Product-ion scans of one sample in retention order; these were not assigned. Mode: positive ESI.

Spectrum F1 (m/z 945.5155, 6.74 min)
mass/charge  I
417.046      5
418.841      3
436.234      4
457.211      3
463.218      12
469.225      3
469.272      4
473.230      3
473.266      4
474.255      3
475.210      4
491.074      4
493.229      3
495.245      100
496.252      31
497.133      3
497.248      9
511.231      4
515.159      5
736.009      3
794.045      3
845.042      3

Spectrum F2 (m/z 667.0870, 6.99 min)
mass/charge  I
98.066       4
212.990      4
282.891      3
307.202      4
311.270      3
415.966      3
456.057      3
488.999      3
490.065      3
495.237      3
496.278      5
512.203      2
540.002      13
549.182      4
554.279      3
621.962      3
622.025      100
623.034      16
623.985      4
663.456      4
664.468      7
665.470      5

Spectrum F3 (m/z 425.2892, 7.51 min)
mass/charge  I
214.006      9
220.931      12
272.963      4
294.831      17
313.197      11
314.272      4
331.078      8
342.244      6
348.943      8
425.288      100

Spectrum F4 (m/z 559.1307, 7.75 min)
mass/charge  I
187.074      5
189.019      6
209.029      7
227.049      7
266.028      5
281.053      10
284.048      11
284.101      8
285.002      6
300.057      8
301.085      6
356.073      15
357.063      8
358.068      10
366.817      7
373.140      6
395.167      6
395.219      7
463.089      6
524.287      5
557.357      5
559.128      100

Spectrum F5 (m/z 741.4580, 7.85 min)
mass/charge  I
173.981      10
175.008      12
194.984      15
195.005      100
220.862      9
231.035      11
274.972      12
308.312      13
312.835      9
355.146      11
356.231      10
441.968      14
450.225      8
455.687      9
476.670      8
487.229      8
548.488      9
603.517      13
604.699      9
605.441      9
625.016      11
627.273      8

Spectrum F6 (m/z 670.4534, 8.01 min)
mass/charge  I
212.095      17
218.170      15
284.811      11
302.803      6
311.253      10
332.291      11
388.177      12
391.305      11
399.242      14
400.733      13
464.764      9
480.293      12
494.013      5
495.244      9
551.319      14
589.409      13
622.038      54
623.027      14
629.345      14
670.453      100

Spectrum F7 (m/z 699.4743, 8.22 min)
mass/charge  I
175.144      12
177.115      26
233.173      16
242.049      14
314.793      11
335.147      12
488.995      11
502.701      13
531.861      13
533.015      11
546.629      11
563.389      14
585.405      11
601.680      10
613.977      14
618.446      13
621.195      16
643.923      18
658.314      12
696.082      9
696.328      13
699.476      100

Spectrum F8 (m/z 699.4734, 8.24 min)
mass/charge  I
194.999      14
198.986      17
285.989      15
286.861      13
341.220      11
365.101      8
369.062      12
378.042      16
396.307      11
468.979      10
575.369      11
611.893      18
682.391      8
683.037      8
696.267      7
696.439      6
699.471      100

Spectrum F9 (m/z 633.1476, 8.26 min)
mass/charge  I
171.035      5
206.898      4
207.027      3
208.032      3
225.060      3
267.009      4
268.996      4
280.266      3
283.046      3
285.006      4
288.001      4
301.056      5
356.059      4
357.080      4
358.076      4
404.146      4
476.251      4
479.431      3
493.418      5
546.329      4
602.365      3
633.152      100

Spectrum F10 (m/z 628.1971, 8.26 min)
mass/charge  I
128.085      8
162.911      9
167.058      8
207.034      8
223.063      45
224.073      14
225.055      16
266.968      8
267.000      18
281.051      12
285.010      21
287.010      7
299.059      35
301.060      11
341.020      16
355.068      100
356.073      14
357.056      11
359.031      15
371.101      15
429.093      11
543.029      10

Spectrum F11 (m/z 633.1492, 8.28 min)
mass/charge  I
112.004      6
127.108      8
210.011      10
255.057      9
257.142      8
284.808      5
286.012      11
286.034      12
287.008      6
297.130      5
298.895      12
331.044      9
356.088      7
357.087      9
415.385      7
468.461      5
477.213      5
493.432      13
494.433      9
568.826      12
631.417      7
633.148      100

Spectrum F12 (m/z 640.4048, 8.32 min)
mass/charge  I
121.015      11
153.069      8
184.891      10
219.076      7
239.997      13
275.969      6
286.816      9
295.203      7
304.834      8
335.119      7
347.273      6
405.830      7
455.244      7
469.194      7
475.140      7
475.999      6
476.219      12
487.200      9
544.651      9
592.447      9
638.294      8
640.407      100

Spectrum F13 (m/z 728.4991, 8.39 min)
mass/charge  I
133.037      18
156.947      14
195.005      23
233.942      11
240.130      12
251.093      13
253.105      13
267.121      10
276.961      14
291.216      8
352.801      9
398.737      14
402.238      11
402.733      9
403.760      9
502.384      10
514.308      11
546.826      9
560.955      13
604.595      12
641.421      12
728.497      100

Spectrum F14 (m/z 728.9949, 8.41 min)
mass/charge  I
107.968      28
195.009      37
211.147      34
268.957      28
279.257      29
285.822      30
291.213      31
367.777      20
367.911      33
378.790      20
397.013      26
432.757      33
449.035      20
454.768      26
471.737      31
476.816      30
514.223      18
531.300      22
535.469      20
558.433      20
587.748      26
728.995      100

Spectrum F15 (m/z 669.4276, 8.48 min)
mass/charge  I
173.078      12
188.069      16
190.908      11
200.950      10
215.038      15
217.097      11
227.131      13
270.789      10
284.812      15
286.809      17
342.793      17
395.230      13
468.244      10
473.274      12
484.363      14
546.651      13
622.032      84
622.095      17
623.030      13
631.429      11
667.386      11
669.437      100

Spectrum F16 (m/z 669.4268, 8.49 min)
mass/charge  I
140.070      20
156.952      16
269.935      16
284.812      20
329.248      16
349.266      15
383.108      17
384.767      16
413.225      24
414.277      15
458.986      25
464.253      23
477.979      17
495.438      17
501.297      18
533.332      22
540.029      23
558.030      17
575.518      16
621.968      16
622.023      100
623.042      25

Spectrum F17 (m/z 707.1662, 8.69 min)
mass/charge  I
150.049      3
178.134      2
207.033      3
212.976      5
223.032      2
225.063      7
255.137      2
266.999      3
268.997      3
270.058      2
284.814      8
287.017      4
299.061      6
302.061      4
355.065      3
356.067      4
358.069      5
359.033      3
360.032      5
430.098      5
445.087      3
707.168      100

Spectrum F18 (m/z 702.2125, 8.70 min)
mass/charge  I
199.107      15
223.066      54
224.060      47
225.045      15
267.007      20
281.053      32
285.005      16
299.062      100
300.066      19
301.060      17
341.026      32
351.935      14
355.069      77
356.070      39
357.068      35
359.027      36
360.020      14
371.095      17
429.089      29
430.092      19
431.096      18
699.969      16

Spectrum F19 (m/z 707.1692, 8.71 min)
mass/charge  I
190.898      6
207.956      5
208.035      4
217.112      5
223.068      4
268.004      7
268.975      5
281.052      6
299.050      5
299.278      5
344.013      5
345.018      8
355.064      5
357.063      6
375.111      5
376.104      4
406.052      5
418.852      5
428.208      4
442.261      4
500.434      5
707.167      100

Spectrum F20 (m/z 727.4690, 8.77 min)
mass/charge  I
162.022      17
169.046      9
190.902      14
226.014      8
242.846      8
273.122      7
281.052      13
283.043      10
323.122      9
339.296      8
358.967      9
369.834      7
397.216      14
424.246      8
449.193      9
557.452      7
562.081      9
587.201      6
597.148      7
665.203      7
670.230      7
727.471      100

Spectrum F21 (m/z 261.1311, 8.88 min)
mass/charge  I
173.076      12
234.184      9
261.133      100

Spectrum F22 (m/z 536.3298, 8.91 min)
mass/charge  I
177.011      16
244.858      12
253.043      60
262.861      10
282.279      23
284.807      7
299.303      9
309.104      96
309.161      7
310.103      16
336.806      8
355.976      11
365.125      7
365.168      100
381.788      8
388.888      8
421.218      7
422.238      15
447.208      11
497.018      7
499.265      12
536.338      8

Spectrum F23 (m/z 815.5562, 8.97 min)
mass/charge  I
147.088      74
264.121      72
268.857      61
284.033      60
285.820      57
311.158      89
323.204      59
354.271      59
368.047      100
384.750      60
385.178      53
386.727      77
409.957      72
423.120      90
501.086      60
521.120      82
534.115      58
569.034      77
599.212      64
646.016      59
646.104      72
813.115      66

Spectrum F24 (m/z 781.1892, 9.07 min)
mass/charge  I
109.056      7
150.055      6
205.054      6
209.036      5
225.063      14
237.893      6
299.079      6
301.105      5
355.066      9
356.068      5
357.063      7
358.071      15
358.103      6
359.066      7
412.073      6
419.093      7
431.326      5
455.042      6
473.063      8
548.479      8
562.486      6
781.190      100

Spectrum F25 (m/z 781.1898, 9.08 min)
mass/charge  I
223.061      4
224.057      3
225.041      6
266.997      3
282.053      3
285.013      3
298.075      3
299.053      4
300.063      5
325.992      3
343.013      3
355.071      12
356.069      5
357.078      5
360.027      3
371.105      5
372.099      8
417.041      5
445.112      3
461.398      3
561.492      3
781.187      100

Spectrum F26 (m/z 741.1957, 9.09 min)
mass/charge  I
147.064      22
149.044      52
167.054      35
195.004      27
225.043      28
239.096      35
266.994      14
281.051      80
282.048      18
285.014      17
299.063      100
300.061      26
301.061      22
327.971      13
341.018      61
342.017      22
343.017      14
355.062      28
356.074      13
360.030      20
415.039      29
429.085      13

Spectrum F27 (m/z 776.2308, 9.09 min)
mass/charge  I
223.066      37
224.068      14
226.047      20
281.054      17
282.055      15
285.010      29
299.058      45
300.057      14
301.070      19
341.016      18
342.022      20
343.022      18
344.976      13
355.066      100
356.072      53
357.072      22
359.004      15
359.031      43
361.019      24
371.104      19
429.093      32
430.096      14

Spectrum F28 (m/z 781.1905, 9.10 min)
mass/charge  I
107.971      5
109.994      6
215.053      8
225.043      8
226.042      6
242.874      6
281.061      10
299.055      13
300.062      6
301.061      13
302.071      6
355.070      24
356.069      5
357.069      23
359.034      6
360.041      8
372.106      9
375.085      7
410.061      5
531.042      5
681.319      6
781.189      100

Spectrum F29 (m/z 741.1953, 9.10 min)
mass/charge  I
149.047      35
181.950      19
195.000      41
223.056      22
225.043      30
226.048      26
239.099      23
269.037      16
281.053      65
281.972      15
285.006      19
299.060      100
300.072      36
345.968      16
355.064      42
356.085      14
359.031      49
361.022      22
415.037      59
416.032      18
430.094      19
496.310      16

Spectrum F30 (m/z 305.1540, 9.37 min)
mass/charge  I
117.961      8
119.961      11
143.031      11
199.088      9
305.158      100

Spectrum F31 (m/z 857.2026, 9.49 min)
mass/charge  I
165.062      5
173.078      6
223.061      5
243.902      8
285.006      5
299.070      5
323.158      6
355.058      5
356.079      7
357.080      10
358.061      5
360.046      6
361.024      11
361.979      6
418.029      5
433.090      5
450.214      5
469.180      5
750.553      6
855.210      100
855.296      9
857.198      93

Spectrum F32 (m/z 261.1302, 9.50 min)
mass/charge  I
107.071      7
165.073      11
172.988      9
203.055      6
228.885      7
238.874      4
261.131      100

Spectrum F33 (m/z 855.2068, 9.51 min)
mass/charge  I
190.903      9
223.069      14
226.050      7
240.105      8
285.002      18
287.025      9
288.998      7
299.060      10
300.067      13
341.017      9
355.069      40
356.065      11
357.068      32
359.018      9
360.030      16
361.024      10
362.022      8
373.098      8
429.089      12
446.125      16
467.074      8
855.205      100

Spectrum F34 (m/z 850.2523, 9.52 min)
mass/charge  I
134.983      14
167.057      13
266.994      11
281.053      14
297.080      12
299.063      42
300.068      17
325.792      11
341.021      29
343.131      12
355.072      100
356.074      36
357.061      27
358.652      12
359.029      11
360.024      31
371.098      15
415.040      18
429.102      20
570.446      11
681.458      13
743.404      10

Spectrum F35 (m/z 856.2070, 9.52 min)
mass/charge  I
151.935      16
156.136      11
190.878      15
190.908      14
194.999      11
225.038      14
244.975      11
267.995      14
268.813      13
301.055      15
337.104      11
355.014      16
355.070      25
359.042      13
372.114      11
393.052      18
413.109      11
641.411      21
687.008      13
688.383      13
810.897      14
856.209      100

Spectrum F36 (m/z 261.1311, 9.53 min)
mass/charge  I
117.960      6
137.027      12
167.085      7
184.100      11
196.111      9
230.863      6
261.131      100

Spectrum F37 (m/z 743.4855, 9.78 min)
mass/charge  I
116.972      8
158.962      10
163.024      11
173.084      14
187.002      8
188.064      10
190.904      13
195.002      100
239.091      9
242.134      13
281.092      9
292.848      8
302.061      9
380.979      8
384.909      8
399.187      9
409.211      9
549.504      20
551.493      9
590.565      8
609.076      8
677.398      9

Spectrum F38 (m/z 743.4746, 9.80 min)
mass/charge  I
95.081       14
101.071      13
167.167      20
195.004      100
197.023      11
199.072      17
203.104      15
203.132      16
215.054      14
215.931      11
251.169      12
312.012      10
321.286      10
377.019      12
519.239      10
571.474      19
575.508      19
582.308      11
619.220      13
622.012      12
644.243      11
743.483      14

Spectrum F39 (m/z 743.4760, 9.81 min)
mass/charge  I
149.043      13
153.122      15
181.949      7
195.001      100
200.004      13
237.193      12
239.995      9
300.972      12
321.126      8
355.043      7
385.760      7
404.902      11
405.014      8
446.999      11
516.696      11
549.509      22
569.459      8
575.442      7
577.232      10
626.300      9
725.522      8
743.487      32

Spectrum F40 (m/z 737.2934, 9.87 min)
mass/charge  I
133.074      16
190.906      14
194.993      12
217.887      11
235.014      13
283.090      16
299.072      14
347.024      17
387.341      13
423.115      11
457.253      27
458.255      12
468.217      11
487.133      20
511.173      15
569.381      100
570.380      60
571.411      14
644.042      11
647.200      15
695.020      12
735.450      37

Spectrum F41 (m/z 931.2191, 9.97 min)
mass/charge  I
149.046      13
225.044      14
300.059      12
301.048      8
322.984      8
333.132      8
356.047      11
357.068      23
358.063      19
359.069      10
371.079      8
371.111      14
373.092      9
376.100      10
431.100      11
432.092      9
445.114      10
765.463      15
929.027      10
929.223      100
929.431      10
931.216      69

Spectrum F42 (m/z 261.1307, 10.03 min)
mass/charge  I
115.961      11
116.971      7
161.980      7
173.081      10
176.005      7
192.871      5
202.078      8
210.882      4
212.880      10
218.112      7
228.898      5
259.169      9
261.129      100

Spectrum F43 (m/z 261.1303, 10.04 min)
mass/charge  I
113.075      15
175.861      9
176.116      11
183.087      11
184.102      9
186.056      11
202.869      8
203.110      8
210.884      11
215.897      13
219.100      7
235.902      11
261.133      100

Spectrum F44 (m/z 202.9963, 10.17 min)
mass/charge  I
101.963      15
109.067      17
115.966      22
116.955      18
121.080      16
133.976      100
134.980      24
135.978      11
136.985      10
143.965      25
145.961      23
148.096      14
175.102      8
185.104      6

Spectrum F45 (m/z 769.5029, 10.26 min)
mass/charge  I
135.970      14
181.952      14
195.004      100
196.007      12
197.011      11
259.021      13
266.258      10
267.988      12
275.095      19
299.191      13
357.156      16
361.010      11
434.042      16
441.235      12
461.231      11
504.958      14
547.994      11
598.500      13
688.916      11
765.467      19
766.461      17
769.501      15

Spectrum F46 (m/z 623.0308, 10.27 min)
mass/charge  I
167.998      9
191.958      9
226.974      8
245.933      11
248.911      7
289.941      10
290.931      9
329.956      9
331.946      16
333.943      14
373.964      14
393.969      34
411.982      8
413.973      9
415.966      23
455.981      11
475.995      28
477.992      46
540.003      100
541.006      17
558.014      46
623.030      82

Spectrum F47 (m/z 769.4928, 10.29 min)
mass/charge  I
115.968      14
123.120      9
149.134      9
163.151      10
165.934      8
174.049      7
195.003      100
233.026      11
259.007      8
332.090      14
358.978      8
389.889      11
395.179      9
413.129      8
435.118      10
436.293      9
575.499      9
589.350      7
599.511      7
641.045      8
765.400      9
769.504      12

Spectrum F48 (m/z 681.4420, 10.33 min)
mass/charge  I
158.131      37
237.219      41
270.829      27
273.112      29
307.156      49
348.998      26
370.997      46
378.990      34
399.173      28
439.206      36
461.560      29
495.275      61
496.279      26
548.497      41
551.329      32
553.432      31
607.327      27
607.384      78
678.397      100
679.416      25
679.482      34
681.439      42

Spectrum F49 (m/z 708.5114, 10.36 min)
mass/charge  I
243.051      7
259.095      7
268.994      7
301.210      7
393.984      9
439.092      7
439.192      12
495.266      73
496.269      17
551.330      68
552.327      34
552.367      7
553.334      7
553.375      7
607.389      100
608.394      33
609.388      7
627.997      8
663.098      7
663.449      50
664.443      9
668.964      8

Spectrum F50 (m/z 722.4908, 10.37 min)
mass/charge  I
107.986      9
140.073      5
210.943      6
301.221      6
340.155      7
343.042      4
363.167      6
465.169      7
495.268      24
497.274      6
497.937      5
551.331      28
552.331      5
557.420      6
607.362      5
607.410      5
608.394      9
663.427      5
663.485      5
685.258      5
685.431      100
686.444      13

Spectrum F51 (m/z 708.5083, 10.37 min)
mass/charge  I
190.972      15
227.021      9
233.073      9
287.155      9
397.266      9
439.212      14
473.080      11
495.264      100
496.261      16
551.329      92
552.332      43
553.347      10
581.222      11
607.383      51
607.490      8
607.793      8
608.387      15
609.370      10
663.460      33
663.557      13
664.456      17
705.439      16

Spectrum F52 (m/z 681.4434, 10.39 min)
mass/charge  I
109.103      50
133.010      58
134.984      90
168.053      43
173.073      44
176.073      42
197.978      42
272.971      38
402.959      39
440.970      42
478.173      44
513.006      39
547.471      100
549.476      50
569.437      45
569.480      43
575.753      39
591.257      85
597.283      59
608.391      50
663.459      61
679.458      42

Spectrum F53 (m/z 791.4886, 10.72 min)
mass/charge  I
161.022      17
163.003      19
167.079      20
198.977      100
216.987      17
224.902      17
226.021      14
227.946      14
232.982      23
251.007      14
276.036      14
348.938      16
362.082      13
395.133      13
404.062      16
416.798      13
436.184      13
463.230      13
589.366      17
622.953      16
728.430      15
733.003      14

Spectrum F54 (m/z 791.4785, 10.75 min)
mass/charge  I
158.962      11
198.973      37
199.064      11
216.984      14
221.072      10
247.982      12
292.964      12
295.002      11
295.940      14
304.960      14
319.009      12
399.008      12
401.043      10
456.003      12
495.276      12
537.266      11
548.876      14
585.090      11
727.943      14
752.980      11
789.656      10
791.489      100

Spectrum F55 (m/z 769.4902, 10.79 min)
mass/charge  I
101.913      13
115.042      14
158.961      16
160.034      14
187.004      21
195.000      100
196.000      14
216.910      15
226.947      14
255.063      11
265.249      12
328.923      10
329.996      10
483.221      11
533.026      12
536.074      13
575.490      28
576.508      18
703.428      17
727.964      11
765.550      11
767.469      22

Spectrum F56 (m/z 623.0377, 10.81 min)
mass/charge  I
113.057      21
186.002      25
206.978      25
232.921      21
254.947      21
268.907      29
287.022      20
288.934      26
303.151      25
309.898      23
328.997      21
331.944      22
352.932      48
392.025      22
413.975      29
434.970      21
455.806      22
475.983      49
477.994      65
539.916      24
540.006      100
567.202      22

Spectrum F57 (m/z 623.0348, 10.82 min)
mass/charge  I
167.946      24
204.984      25
268.929      27
289.942      19
319.050      21
331.951      23
395.977      23
415.968      53
416.966      21
455.995      18
467.294      20
469.033      20
475.986      41
478.002      27
493.997      22
540.014      90
558.020      42
593.230      19
619.356      20
620.331      22
621.202      23
623.030      100

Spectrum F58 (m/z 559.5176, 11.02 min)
mass/charge  I
128.949      12
132.986      16
161.047      14
174.012      15
190.970      18
200.039      16
216.926      31
226.950      17
232.929      20
291.042      13
299.125      15
312.109      15
319.025      11
378.329      12
391.006      12
420.913      11
423.194      14
424.112      13
496.014      11
519.265      12
557.492      12
559.512      100

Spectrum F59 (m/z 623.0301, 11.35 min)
mass/charge  I
158.967      28
160.981      19
175.950      25
204.986      19
244.054      24
254.988      23
269.943      22
331.956      25
335.062      19
348.977      21
393.980      34
418.989      21
455.983      33
534.945      20
540.019      72
555.737      19
558.016      22
560.014      27
574.196      21
583.948      22
602.409      26
623.027      100

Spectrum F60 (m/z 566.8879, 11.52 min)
mass/charge  I
158.964      54
162.050      9
198.955      10
222.939      13
224.072      14
226.956      100
235.998      11
255.052      18
281.295      13
294.930      13
294.991      12
299.303      43
310.308      23
333.014      11
338.949      13
361.016      9
430.915      21
434.000      12
442.810      10
493.058      12
519.401      11
543.965      12

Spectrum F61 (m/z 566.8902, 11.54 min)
mass/charge  I
156.965      15
156.981      13
158.959      34
171.019      22
226.954      100
227.949      10
246.959      10
260.880      13
282.289      43
299.299      18
309.325      21
310.306      43
428.948      10
429.002      10
429.175      11
497.026      14
502.243      15
508.999      21
523.145      10
528.964      12
564.326      12
565.357      14

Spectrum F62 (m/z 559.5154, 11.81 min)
mass/charge  I
158.964      14
217.111      15
222.981      9
226.959      9
234.971      12
284.977      12
299.154      19
302.216      10
307.147      8
328.146      10
335.969      10
336.934      9
355.956      8
423.002      17
423.119      19
426.263      9
427.162      12
489.060      12
518.986      10
541.005      12
557.525      12
559.510      100

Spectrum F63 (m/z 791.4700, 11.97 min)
mass/charge  I
132.971      22
154.971      23
173.078      17
176.995      29
198.973      100
210.059      24
216.919      17
216.999      23
281.040      17
300.964      18
313.015      22
333.121      19
336.915      21
339.259      26
377.014      18
412.858      24
456.981      23
720.964      20
723.267      17
725.051      19
736.465      17
745.521      18

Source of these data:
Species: Vibrio mediterranei and Vibrio coralliilyticus
Mass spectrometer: maXis
Study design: Oculina patagonica corals and the pathogens Vibrio mediterranei and Vibrio coralliilyticus were studied alone and together, in petri-dish cultures and in coral experiments at 20 and 28 °C. Corals were uninfected, infected, or exposed to vibrios enclosed in dialysis membranes. The aim was to see how Vibrio competition changes coral metabolomes.
Sample: material: bacterial culture; treatment: coculture; method: C18 reversed phase, ESI positive, maXis Q-TOF; setting: 20 °C
Study: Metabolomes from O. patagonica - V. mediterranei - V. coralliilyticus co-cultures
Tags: Coral, vibrio, Coral bleaching
Accession: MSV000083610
